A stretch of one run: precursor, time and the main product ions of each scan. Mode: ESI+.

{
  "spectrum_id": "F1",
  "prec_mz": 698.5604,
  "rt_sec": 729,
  "mz_array": [136.1237, 195.1473, 217.1181, 260.1499, 272.1500, 337.1115, 353.2949, 359.1400, 366.1371, 371.1107, 388.2079, 413.2709, 415.2494, 511.3482, 641.4278, 695.5680, 696.9603, 698.5686],
  "intensity_array": [25, 21, 19, 17, 26, 19, 20, 17, 34, 19, 22, 31, 19, 18, 20, 31, 21, 100]
}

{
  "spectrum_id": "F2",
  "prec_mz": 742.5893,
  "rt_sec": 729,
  "mz_array": [124.0906, 133.1164, 151.0636, 205.1071, 211.1316, 219.1746, 226.9554, 317.8835, 321.1295, 321.2346, 333.2304, 366.1508, 393.2841, 667.4240, 739.4110, 739.5609, 740.5973, 742.5851],
  "intensity_array": [33, 24, 24, 33, 27, 29, 31, 24, 27, 23, 28, 26, 24, 31, 26, 30, 27, 100]
}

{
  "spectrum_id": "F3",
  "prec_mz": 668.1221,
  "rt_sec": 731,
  "mz_array": [117.0896, 186.1234, 244.1617, 389.2484, 409.2616, 438.2856, 447.2906, 448.2951, 467.3106, 496.3311, 505.3357, 506.3347, 563.3676, 602.5110, 621.4102, 665.5632, 666.5759, 668.1235],
  "intensity_array": [28, 38, 25, 32, 28, 26, 41, 26, 28, 23, 37, 22, 30, 19, 37, 31, 21, 100]
}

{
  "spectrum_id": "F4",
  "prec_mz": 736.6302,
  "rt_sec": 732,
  "mz_array": [123.0891, 175.1323, 187.1473, 189.1127, 226.9501, 255.2316, 256.2387, 266.1637, 283.1701, 362.9195, 435.3297, 441.3183, 602.5134, 667.4645, 733.5751, 733.6110, 734.5972, 734.6463],
  "intensity_array": [6, 8, 6, 6, 13, 100, 16, 6, 6, 7, 6, 6, 15, 8, 9, 11, 13, 7]
}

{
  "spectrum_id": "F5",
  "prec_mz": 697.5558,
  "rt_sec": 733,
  "mz_array": [200.1438, 214.9336, 237.1506, 241.2241, 255.2288, 256.2316, 257.1398, 311.2913, 338.0979, 401.2285, 439.3211, 467.3068, 680.4565, 693.5439, 695.4965, 695.5438, 695.5868, 697.5529],
  "intensity_array": [9, 7, 8, 8, 8, 11, 9, 9, 9, 10, 10, 8, 9, 8, 13, 11, 10, 100]
}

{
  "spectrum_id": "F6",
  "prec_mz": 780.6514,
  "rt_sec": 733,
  "mz_array": [90.0620, 125.1010, 226.9470, 251.1517, 253.2332, 255.2313, 256.2353, 257.2314, 261.2296, 339.3216, 353.1472, 393.2307, 492.3976, 695.5912, 715.6115, 777.5934, 778.5483, 780.6419],
  "intensity_array": [8, 10, 8, 12, 10, 100, 27, 8, 9, 11, 8, 11, 10, 8, 9, 13, 9, 20]
}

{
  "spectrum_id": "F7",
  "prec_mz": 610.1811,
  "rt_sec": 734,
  "mz_array": [167.0577, 225.0368, 226.9479, 239.0935, 241.0969, 281.0513, 283.2584, 285.0104, 286.0106, 299.0583, 300.0630, 339.0341, 355.0669, 356.0646, 357.0629, 373.0802, 401.9889, 418.9933],
  "intensity_array": [11, 11, 10, 28, 16, 19, 18, 21, 23, 54, 12, 11, 100, 28, 17, 17, 11, 23]
}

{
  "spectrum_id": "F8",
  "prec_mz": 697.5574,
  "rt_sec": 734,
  "mz_array": [95.0860, 133.0855, 153.1238, 163.0712, 226.9482, 255.2399, 256.2344, 263.9612, 272.9744, 309.2838, 311.2886, 397.2914, 401.2343, 694.4789, 694.6214, 695.5463, 695.5907, 697.5574],
  "intensity_array": [8, 5, 6, 5, 7, 7, 11, 6, 6, 9, 10, 9, 10, 7, 8, 9, 11, 100]
}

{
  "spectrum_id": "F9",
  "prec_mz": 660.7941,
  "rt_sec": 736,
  "mz_array": [99.0788, 115.0764, 117.0916, 133.0866, 157.1205, 175.1333, 233.1728, 291.2171, 311.2913, 312.2864, 331.2272, 389.2440, 445.2757, 447.2956, 505.3269, 563.3654, 621.4326, 657.5296],
  "intensity_array": [16, 18, 52, 17, 24, 67, 32, 39, 100, 14, 13, 33, 13, 29, 13, 24, 23, 14]
}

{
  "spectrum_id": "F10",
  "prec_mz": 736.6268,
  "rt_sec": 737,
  "mz_array": [127.1474, 133.0852, 177.1332, 226.9450, 227.9584, 249.2662, 255.2316, 256.2280, 286.8709, 309.2833, 338.1085, 339.3536, 395.3808, 412.3916, 467.3502, 602.5015, 672.4628, 733.6053],
  "intensity_array": [6, 7, 5, 5, 6, 5, 100, 5, 7, 6, 5, 5, 6, 5, 5, 7, 6, 6]
}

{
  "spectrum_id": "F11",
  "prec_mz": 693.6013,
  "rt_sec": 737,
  "mz_array": [115.0370, 215.1415, 216.9247, 226.9590, 250.1491, 255.2303, 256.2360, 309.2782, 337.0974, 361.2319, 381.2763, 506.3344, 555.3953, 623.5419, 667.7798, 668.1168, 690.5545, 691.5621],
  "intensity_array": [8, 8, 11, 10, 9, 100, 17, 10, 14, 10, 9, 9, 9, 13, 15, 10, 16, 25]
}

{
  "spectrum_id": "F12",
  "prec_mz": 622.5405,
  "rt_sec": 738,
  "mz_array": [95.0864, 96.0880, 147.0174, 180.9768, 209.1145, 211.0878, 215.1770, 247.1246, 286.1796, 311.1374, 311.2528, 312.1218, 337.1002, 386.2304, 395.9464, 619.4779, 620.4672, 622.5425],
  "intensity_array": [27, 18, 23, 20, 24, 26, 29, 22, 25, 25, 20, 18, 17, 23, 16, 31, 19, 100]
}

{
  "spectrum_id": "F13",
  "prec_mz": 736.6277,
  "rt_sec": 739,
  "mz_array": [133.1067, 177.1200, 216.9174, 226.9502, 227.2371, 255.2315, 256.2350, 365.1344, 399.2978, 411.3552, 415.9437, 427.2537, 733.5266, 733.5650, 733.6028, 734.5497, 734.6057, 736.6216],
  "intensity_array": [5, 6, 5, 9, 9, 100, 18, 7, 8, 7, 5, 6, 5, 7, 9, 9, 8, 12]
}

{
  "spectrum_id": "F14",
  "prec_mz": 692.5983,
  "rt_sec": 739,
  "mz_array": [109.1036, 139.0721, 161.1410, 205.1196, 225.1511, 226.9514, 233.0816, 255.2302, 256.2307, 283.2673, 286.2646, 309.2801, 337.1032, 365.1367, 390.9211, 668.1037, 689.5314, 690.5427],
  "intensity_array": [9, 8, 8, 9, 8, 14, 9, 100, 22, 16, 9, 12, 11, 13, 11, 9, 11, 8]
}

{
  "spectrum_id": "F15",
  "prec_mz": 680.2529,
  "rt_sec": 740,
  "mz_array": [337.1039, 338.1083, 365.1354, 366.1392, 367.1392],
  "intensity_array": [50, 8, 100, 28, 4]
}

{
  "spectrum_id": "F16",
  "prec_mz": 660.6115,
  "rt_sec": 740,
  "mz_array": [88.0500, 117.0893, 133.0913, 175.1356, 233.1812, 297.2848, 311.2910, 312.2983, 346.2240, 365.1359, 389.2472, 407.2995, 447.2902, 448.3055, 467.8387, 505.3232, 524.3342, 563.3745],
  "intensity_array": [10, 36, 9, 17, 23, 11, 100, 15, 9, 18, 17, 9, 31, 11, 10, 42, 9, 40]
}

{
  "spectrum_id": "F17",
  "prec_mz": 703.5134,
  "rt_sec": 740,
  "mz_array": [162.9976, 163.0723, 175.1406, 187.1467, 226.9498, 311.2937, 331.2233, 359.2143, 365.1334, 366.1469, 391.2461, 393.2670, 568.9874, 575.0245, 677.7861, 701.4712, 701.5576, 703.5059],
  "intensity_array": [5, 10, 4, 5, 16, 12, 4, 4, 100, 7, 7, 5, 4, 4, 4, 4, 7, 24]
}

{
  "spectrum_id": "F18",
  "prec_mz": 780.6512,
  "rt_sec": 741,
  "mz_array": [116.0805, 177.1180, 183.1043, 183.2088, 216.1876, 255.2306, 256.2323, 271.2520, 275.2075, 283.2640, 337.1053, 612.9087, 642.4597, 709.4541, 776.6082, 777.5829, 778.6288, 778.6965],
  "intensity_array": [9, 9, 10, 14, 9, 100, 30, 8, 9, 8, 17, 8, 9, 8, 13, 19, 11, 11]
}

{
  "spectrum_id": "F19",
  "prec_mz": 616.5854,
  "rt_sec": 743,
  "mz_array": [127.1462, 151.0923, 163.0020, 175.0076, 225.1075, 226.9527, 277.1718, 283.2622, 301.1640, 303.3317, 311.2916, 312.2942, 329.2038, 406.1384, 417.3647, 421.2279, 474.3117, 614.4755],
  "intensity_array": [7, 6, 6, 5, 5, 10, 6, 8, 6, 6, 100, 13, 6, 5, 7, 6, 8, 8]
}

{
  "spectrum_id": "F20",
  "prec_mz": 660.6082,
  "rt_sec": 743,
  "mz_array": [149.1377, 255.2335, 256.0924, 262.2518, 311.2941, 313.3073, 318.1764, 389.2494, 389.3111, 437.2867, 438.2868, 447.2932, 467.3107, 505.3247, 621.4235, 657.4992, 658.5654, 658.6061],
  "intensity_array": [11, 10, 13, 15, 100, 13, 20, 17, 11, 11, 12, 25, 18, 12, 12, 15, 12, 18]
}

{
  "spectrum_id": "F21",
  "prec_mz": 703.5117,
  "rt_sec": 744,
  "mz_array": [151.1071, 158.9670, 163.0782, 226.9481, 243.0939, 255.2135, 267.2883, 311.2950, 312.3001, 363.2660, 365.1328, 411.3539, 470.0251, 591.4484, 621.3060, 701.5354, 701.5874, 703.5121],
  "intensity_array": [4, 8, 4, 19, 6, 4, 4, 10, 9, 8, 100, 4, 4, 5, 4, 6, 4, 53]
}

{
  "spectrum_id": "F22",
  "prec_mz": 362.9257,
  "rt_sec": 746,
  "mz_array": [105.0337, 105.0745, 106.0362, 163.0736, 164.0783, 165.0825, 167.1334, 237.1160, 243.1267, 361.2304],
  "intensity_array": [100, 5, 8, 35, 16, 7, 7, 6, 7, 5]
}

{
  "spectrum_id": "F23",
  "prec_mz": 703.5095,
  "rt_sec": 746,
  "mz_array": [158.9647, 211.1670, 226.9512, 283.2648, 311.2938, 312.2998, 337.1066, 362.9184, 363.2681, 365.1335, 366.1245, 395.3794, 591.3862, 635.5299, 679.4773, 701.1376, 701.5377, 703.5023],
  "intensity_array": [5, 4, 17, 8, 10, 5, 5, 5, 4, 100, 5, 4, 7, 5, 5, 4, 10, 51]
}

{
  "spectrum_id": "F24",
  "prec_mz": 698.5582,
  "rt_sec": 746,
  "mz_array": [85.0731, 97.1026, 131.0873, 149.0657, 163.0720, 181.0476, 209.0788, 232.1496, 253.0699, 280.8939, 283.2794, 325.3130, 353.0703, 563.3837, 660.9535, 662.5948, 695.5348, 698.5610],
  "intensity_array": [13, 11, 9, 10, 18, 21, 12, 11, 33, 11, 12, 10, 12, 9, 14, 10, 17, 100]
}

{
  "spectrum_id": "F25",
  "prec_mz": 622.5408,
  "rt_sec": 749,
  "mz_array": [123.0889, 132.9894, 158.9661, 159.1041, 226.9490, 235.9732, 255.2952, 259.1992, 277.1327, 284.2672, 309.1684, 337.1061, 354.9312, 448.2898, 467.8117, 619.4073, 620.5202, 622.5428],
  "intensity_array": [17, 20, 20, 21, 18, 21, 19, 18, 18, 33, 24, 17, 20, 17, 18, 17, 37, 100]
}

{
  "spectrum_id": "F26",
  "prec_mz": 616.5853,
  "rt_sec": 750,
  "mz_array": [137.0976, 216.9158, 226.9505, 227.2031, 227.9649, 277.1038, 283.2654, 283.2945, 284.2615, 303.1707, 311.2903, 312.2911, 315.3206, 329.2041, 338.1020, 343.2279, 495.8198, 614.4797],
  "intensity_array": [6, 6, 7, 7, 8, 6, 10, 6, 7, 7, 100, 16, 8, 9, 6, 9, 8, 14]
}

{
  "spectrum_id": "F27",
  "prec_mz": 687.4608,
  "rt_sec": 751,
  "mz_array": [87.0443, 175.1313, 186.1216, 233.1761, 291.2142, 292.2108, 389.2508, 447.2950, 496.3340, 563.3834, 621.4258, 666.6351, 667.6376, 679.4613, 685.4338, 685.5286, 685.6409, 687.4515],
  "intensity_array": [5, 7, 6, 13, 6, 4, 6, 11, 5, 5, 6, 5, 6, 6, 100, 5, 5, 10]
}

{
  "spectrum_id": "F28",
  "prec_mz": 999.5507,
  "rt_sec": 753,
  "mz_array": [337.1034, 338.1087, 339.1079, 685.4355, 686.4344],
  "intensity_array": [100, 27, 4, 13, 7]
}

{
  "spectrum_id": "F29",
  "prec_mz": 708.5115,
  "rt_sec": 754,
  "mz_array": [297.1660, 365.1346, 366.1419, 495.2659, 496.2709, 551.3305, 552.3342, 607.3847, 608.3909, 663.4523, 664.4558, 665.4535, 687.1301],
  "intensity_array": [4, 100, 13, 27, 7, 33, 8, 37, 22, 29, 19, 3, 6]
}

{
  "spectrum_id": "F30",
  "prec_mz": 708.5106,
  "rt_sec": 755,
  "mz_array": [195.1033, 283.2665, 297.1718, 365.1353, 366.1379, 467.8094, 495.2678, 496.2643, 551.3272, 552.3280, 607.3935, 608.3892, 609.3781, 609.4031, 663.4511, 664.4519, 686.4341, 708.5096],
  "intensity_array": [4, 6, 4, 100, 13, 4, 41, 9, 81, 32, 61, 21, 4, 5, 68, 34, 4, 5]
}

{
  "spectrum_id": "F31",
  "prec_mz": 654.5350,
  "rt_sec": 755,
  "mz_array": [337.1047, 338.1065, 654.5341],
  "intensity_array": [100, 28, 12]
}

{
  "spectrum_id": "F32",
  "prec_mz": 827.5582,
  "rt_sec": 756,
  "mz_array": [107.0889, 124.0875, 162.1046, 164.1181, 165.1123, 166.0995, 193.1216, 365.1426, 367.1866, 485.3936, 627.4338, 687.4418, 692.6255, 803.8795, 825.5485, 825.6180, 825.6889, 827.5489],
  "intensity_array": [9, 14, 14, 11, 46, 100, 11, 14, 10, 21, 10, 11, 32, 14, 13, 12, 14, 10]
}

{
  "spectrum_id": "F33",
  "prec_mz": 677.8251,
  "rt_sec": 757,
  "mz_array": [337.1021, 365.1357, 366.1402, 495.2657, 551.3273, 552.3293, 607.3912, 608.3973, 663.4533, 664.4553],
  "intensity_array": [12, 29, 4, 3, 19, 4, 50, 14, 100, 27]
}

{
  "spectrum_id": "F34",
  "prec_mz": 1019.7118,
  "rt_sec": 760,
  "mz_array": [117.0898, 157.1218, 175.1288, 235.1578, 273.1845, 355.2811, 663.4489, 679.4443, 737.4993, 795.5298, 853.5836, 969.6738, 1016.2277, 1016.7278, 1017.2256, 1017.6808, 1017.7462, 1019.6992],
  "intensity_array": [27, 31, 29, 18, 17, 22, 27, 20, 18, 12, 18, 12, 47, 100, 56, 13, 28, 44]
}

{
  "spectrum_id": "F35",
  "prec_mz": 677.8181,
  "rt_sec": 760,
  "mz_array": [337.1042, 338.1076, 365.1350, 366.1381, 551.3251, 607.3901, 608.3917, 663.4507, 664.4562],
  "intensity_array": [35, 8, 100, 19, 17, 43, 13, 85, 26]
}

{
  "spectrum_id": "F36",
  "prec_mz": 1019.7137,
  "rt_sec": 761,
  "mz_array": [186.1260, 215.1501, 233.1773, 244.1625, 273.1931, 360.2435, 505.3441, 663.4521, 679.4648, 737.5023, 796.5278, 853.5821, 911.6052, 1016.2371, 1016.7365, 1017.2395, 1017.7507, 1019.7032],
  "intensity_array": [24, 25, 29, 34, 36, 20, 33, 38, 28, 24, 20, 22, 19, 78, 95, 68, 38, 100]
}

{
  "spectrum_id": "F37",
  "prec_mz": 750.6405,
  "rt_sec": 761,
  "mz_array": [153.0916, 163.1506, 226.9515, 269.2499, 283.2603, 317.2148, 323.1821, 327.2963, 409.2769, 429.2956, 447.3022, 464.3704, 506.2052, 512.6641, 686.7962, 692.6251, 747.5634, 750.6479],
  "intensity_array": [7, 7, 12, 11, 100, 7, 7, 7, 8, 8, 8, 8, 6, 8, 7, 7, 15, 8]
}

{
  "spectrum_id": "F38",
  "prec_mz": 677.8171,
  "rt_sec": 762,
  "mz_array": [175.1307, 337.1049, 338.1067, 365.1347, 366.1393, 551.3236, 607.3909, 608.3902, 663.4525, 664.4579],
  "intensity_array": [3, 53, 14, 100, 24, 5, 29, 11, 57, 19]
}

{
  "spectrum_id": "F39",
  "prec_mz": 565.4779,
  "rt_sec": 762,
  "mz_array": [125.0954, 158.9628, 163.0046, 165.0039, 217.0840, 226.9515, 247.9638, 262.2473, 264.2675, 280.2730, 310.2512, 310.3150, 366.1416, 559.7913, 563.3685, 563.4655, 563.5083, 565.4824],
  "intensity_array": [8, 16, 5, 6, 6, 27, 5, 11, 5, 6, 5, 11, 7, 5, 5, 12, 7, 100]
}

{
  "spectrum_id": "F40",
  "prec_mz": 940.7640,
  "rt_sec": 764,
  "mz_array": [117.0846, 119.0881, 137.1004, 215.1419, 222.0946, 226.9623, 283.2638, 284.2635, 285.2598, 327.2834, 362.9157, 415.3397, 416.3492, 449.2922, 480.3390, 936.8026, 937.7049, 940.7675],
  "intensity_array": [12, 9, 11, 10, 10, 12, 100, 27, 10, 14, 10, 16, 9, 9, 9, 9, 16, 44]
}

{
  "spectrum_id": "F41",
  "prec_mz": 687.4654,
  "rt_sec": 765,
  "mz_array": [117.0897, 157.1213, 175.1329, 186.1228, 215.1430, 233.1739, 380.2454, 389.2530, 409.2674, 438.2878, 447.2905, 467.3074, 505.3356, 563.3716, 621.4210, 679.4633, 685.4363, 687.4634],
  "intensity_array": [6, 9, 16, 10, 7, 12, 6, 7, 10, 10, 11, 6, 9, 7, 11, 10, 100, 31]
}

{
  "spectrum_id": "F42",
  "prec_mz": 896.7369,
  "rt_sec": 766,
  "mz_array": [116.1194, 127.1093, 133.0998, 151.1164, 189.1659, 248.9310, 255.2279, 271.1760, 279.2228, 283.2621, 284.2650, 337.2968, 838.6229, 839.6379, 853.5861, 894.6943, 894.7567, 896.7393],
  "intensity_array": [12, 17, 11, 9, 8, 9, 9, 9, 9, 100, 35, 9, 12, 14, 9, 12, 8, 41]
}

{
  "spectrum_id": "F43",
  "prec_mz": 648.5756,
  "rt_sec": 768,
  "mz_array": [255.2308, 337.1035, 338.1073],
  "intensity_array": [12, 100, 12]
}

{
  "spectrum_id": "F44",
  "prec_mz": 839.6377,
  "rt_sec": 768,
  "mz_array": [95.0550, 109.1021, 120.0914, 156.1084, 157.1281, 158.9607, 177.1355, 191.1358, 201.1631, 226.9525, 232.2023, 271.2719, 362.9337, 706.6368, 796.5641, 837.5946, 837.6963, 839.6433],
  "intensity_array": [17, 15, 17, 17, 14, 31, 14, 15, 27, 27, 14, 17, 20, 14, 14, 18, 21, 100]
}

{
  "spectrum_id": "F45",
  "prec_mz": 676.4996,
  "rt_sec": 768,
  "mz_array": [337.1034, 338.1084, 365.1344, 366.1361, 607.3885, 663.4503],
  "intensity_array": [47, 5, 100, 15, 3, 9]
}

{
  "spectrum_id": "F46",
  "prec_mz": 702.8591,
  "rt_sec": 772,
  "mz_array": [105.0313, 117.0939, 137.1093, 158.9638, 176.1246, 226.9527, 243.1003, 255.2347, 269.9613, 283.2643, 309.2416, 362.9254, 365.1357, 389.2499, 449.2702, 515.3337, 583.4302, 700.5820],
  "intensity_array": [12, 13, 13, 24, 10, 20, 10, 13, 14, 34, 10, 17, 100, 18, 10, 10, 10, 15]
}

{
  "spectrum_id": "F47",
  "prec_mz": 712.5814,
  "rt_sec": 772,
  "mz_array": [112.0830, 139.1096, 278.2032, 365.1332, 366.1349, 367.1511, 401.2265, 403.2477, 431.3369, 468.3069, 480.3117, 641.4599, 642.4466, 687.4517, 687.8029, 710.4550, 710.6198, 712.5766],
  "intensity_array": [24, 25, 29, 41, 63, 38, 71, 31, 30, 29, 27, 40, 29, 30, 32, 25, 25, 100]
}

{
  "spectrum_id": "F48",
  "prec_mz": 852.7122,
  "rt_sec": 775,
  "mz_array": [131.0717, 135.1159, 215.1710, 221.1392, 226.9588, 281.2495, 283.2637, 284.2685, 338.1100, 641.9851, 645.4579, 721.5974, 807.3544, 849.6249, 849.6972, 850.6013, 850.6834, 852.7232],
  "intensity_array": [4, 5, 3, 6, 4, 4, 100, 7, 4, 4, 5, 3, 3, 4, 8, 3, 12, 27]
}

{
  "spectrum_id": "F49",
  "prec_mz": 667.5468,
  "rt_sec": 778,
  "mz_array": [151.1111, 158.9630, 175.0771, 226.9512, 227.9501, 255.2325, 283.2661, 303.2329, 321.2401, 325.2061, 365.1374, 366.1393, 415.3153, 551.3314, 652.6122, 664.5642, 665.5558, 667.5463],
  "intensity_array": [8, 7, 9, 10, 7, 11, 10, 7, 15, 19, 28, 7, 7, 7, 7, 17, 28, 100]
}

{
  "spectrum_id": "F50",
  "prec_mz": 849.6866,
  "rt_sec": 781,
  "mz_array": [132.9917, 228.1836, 268.2082, 283.2612, 284.2655, 285.2730, 364.2721, 367.3470, 385.2295, 394.2863, 563.3997, 565.4230, 676.0057, 720.6097, 779.6354, 845.7325, 846.6989, 847.6592],
  "intensity_array": [7, 5, 6, 100, 19, 6, 5, 5, 7, 6, 9, 6, 6, 10, 6, 8, 6, 13]
}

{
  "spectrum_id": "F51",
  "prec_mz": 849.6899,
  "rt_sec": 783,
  "mz_array": [111.1170, 133.0891, 161.0757, 174.0848, 205.1061, 207.1120, 221.1348, 226.9491, 233.0280, 283.2605, 284.2609, 419.2402, 522.3914, 534.4368, 653.4395, 692.6279, 847.6714, 849.6930],
  "intensity_array": [4, 5, 4, 4, 4, 5, 6, 4, 5, 100, 8, 5, 5, 5, 4, 5, 10, 17]
}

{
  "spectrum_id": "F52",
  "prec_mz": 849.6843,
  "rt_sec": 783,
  "mz_array": [133.0860, 162.1342, 203.1141, 209.1528, 226.9531, 245.1368, 251.1290, 283.2625, 284.2633, 313.1736, 317.8500, 365.3375, 533.4251, 566.4087, 602.8918, 845.6741, 847.6819, 849.6911],
  "intensity_array": [11, 6, 6, 6, 6, 6, 9, 100, 10, 6, 6, 6, 6, 9, 6, 6, 11, 32]
}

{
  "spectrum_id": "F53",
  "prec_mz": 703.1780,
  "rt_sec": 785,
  "mz_array": [117.0898, 157.1206, 163.0763, 175.1326, 215.1652, 226.9478, 233.1746, 283.2630, 365.1343, 370.2285, 380.7436, 389.2480, 430.9098, 438.2935, 447.2932, 496.8235, 505.3337, 679.4562],
  "intensity_array": [15, 10, 9, 17, 7, 20, 12, 15, 100, 7, 7, 10, 13, 8, 8, 7, 7, 15]
}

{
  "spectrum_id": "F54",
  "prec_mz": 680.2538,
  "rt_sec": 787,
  "mz_array": [337.1033, 338.1068, 365.1356, 366.1394, 367.1431],
  "intensity_array": [46, 11, 100, 22, 3]
}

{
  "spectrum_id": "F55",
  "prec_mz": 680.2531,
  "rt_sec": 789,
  "mz_array": [337.1030, 338.1072, 365.1345, 366.1380, 367.1409],
  "intensity_array": [43, 9, 100, 22, 4]
}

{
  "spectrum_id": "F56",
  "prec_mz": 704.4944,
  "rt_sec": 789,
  "mz_array": [115.0740, 117.0921, 159.1369, 163.0760, 175.1322, 215.1671, 226.9392, 233.1709, 283.2613, 362.9288, 365.1343, 366.1387, 389.2438, 430.9134, 447.2909, 505.3441, 563.3716, 679.4588],
  "intensity_array": [4, 6, 5, 8, 13, 3, 3, 7, 4, 4, 100, 10, 4, 4, 7, 5, 6, 5]
}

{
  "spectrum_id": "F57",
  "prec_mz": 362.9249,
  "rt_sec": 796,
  "mz_array": [90.9757, 105.0336, 119.0823, 122.0835, 153.1021, 163.0758, 189.1122, 226.9477, 237.1273, 258.1406, 339.1699, 343.1586],
  "intensity_array": [29, 100, 6, 6, 6, 30, 6, 9, 5, 7, 7, 7]
}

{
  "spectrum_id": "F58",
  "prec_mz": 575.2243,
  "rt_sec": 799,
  "mz_array": [90.9777, 100.1140, 158.9640, 185.0148, 233.0762, 261.1091, 261.1568, 262.1133, 263.1259, 300.8114, 337.0548, 337.1020, 338.1075, 365.1331, 366.1385, 378.7405, 436.8869, 506.7369],
  "intensity_array": [7, 5, 6, 6, 6, 45, 6, 6, 5, 6, 6, 100, 15, 30, 21, 5, 6, 5]
}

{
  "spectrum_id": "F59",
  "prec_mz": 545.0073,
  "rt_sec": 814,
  "mz_array": [197.0136, 215.0211, 216.0151, 216.0354, 249.0415, 267.0500, 281.0244, 337.1050, 338.1105, 389.2522, 399.0705, 400.0899, 408.2253, 417.0848, 451.7541, 456.2530, 461.7259, 542.7314],
  "intensity_array": [12, 24, 9, 9, 11, 11, 10, 100, 15, 9, 29, 12, 8, 15, 8, 11, 8, 10]
}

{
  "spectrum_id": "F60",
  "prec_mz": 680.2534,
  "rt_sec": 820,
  "mz_array": [337.1042, 338.1038, 365.1350, 366.1390],
  "intensity_array": [50, 12, 100, 25]
}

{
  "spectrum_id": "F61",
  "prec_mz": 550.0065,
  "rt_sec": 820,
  "mz_array": [115.9609, 117.9614, 131.9709, 133.9715, 233.0797, 271.0707, 337.1024, 338.1118, 384.0874, 468.7855, 470.9893, 471.9696, 490.8078, 496.4761, 509.4920, 514.5289, 516.7502, 537.0988],
  "intensity_array": [10, 5, 5, 10, 21, 6, 100, 17, 5, 7, 5, 6, 5, 6, 5, 5, 5, 5]
}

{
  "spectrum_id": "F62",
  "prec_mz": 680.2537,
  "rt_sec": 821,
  "mz_array": [337.1057, 338.1100, 365.1343, 366.1361, 367.1408],
  "intensity_array": [60, 7, 100, 25, 6]
}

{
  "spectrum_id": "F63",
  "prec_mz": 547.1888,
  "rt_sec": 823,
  "mz_array": [106.0381, 131.9734, 133.9699, 134.9715, 233.0854, 337.1032, 338.1003, 366.1585, 390.7611, 399.0757, 401.0740, 417.0750, 504.0700, 508.9820, 509.0713, 517.9667, 526.9768, 528.8496],
  "intensity_array": [4, 5, 9, 4, 6, 100, 14, 4, 4, 7, 3, 9, 3, 4, 4, 4, 5, 4]
}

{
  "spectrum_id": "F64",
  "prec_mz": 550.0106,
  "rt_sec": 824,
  "mz_array": [95.0094, 192.0040, 233.0784, 288.9086, 337.1066, 338.1066, 339.1260, 365.1288, 417.0920, 433.8151, 435.2796, 446.7568, 453.0689, 508.9822, 523.3721, 526.9954, 531.5084, 537.9925],
  "intensity_array": [8, 7, 11, 7, 100, 25, 8, 7, 6, 7, 7, 6, 7, 7, 8, 7, 8, 11]
}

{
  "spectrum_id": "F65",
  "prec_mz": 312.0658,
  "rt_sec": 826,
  "mz_array": [105.0356, 149.0597, 152.0216, 156.9519, 164.9596, 167.8625, 174.8938, 176.8849, 181.9688, 206.9007, 210.9180, 219.8696, 222.8622, 226.9914, 228.8574, 253.1925, 266.8741, 268.7928],
  "intensity_array": [100, 83, 10, 6, 9, 6, 7, 10, 7, 8, 6, 8, 7, 8, 7, 7, 7, 9]
}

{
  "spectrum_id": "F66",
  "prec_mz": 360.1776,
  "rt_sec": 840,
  "mz_array": [105.0334, 106.0367, 163.0740],
  "intensity_array": [100, 10, 48]
}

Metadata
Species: Homo sapiens
Instrument: maXis
Study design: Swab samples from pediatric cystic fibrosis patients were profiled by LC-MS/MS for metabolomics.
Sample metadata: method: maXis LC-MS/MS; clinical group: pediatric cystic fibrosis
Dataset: Pediatric CF samples
Accession: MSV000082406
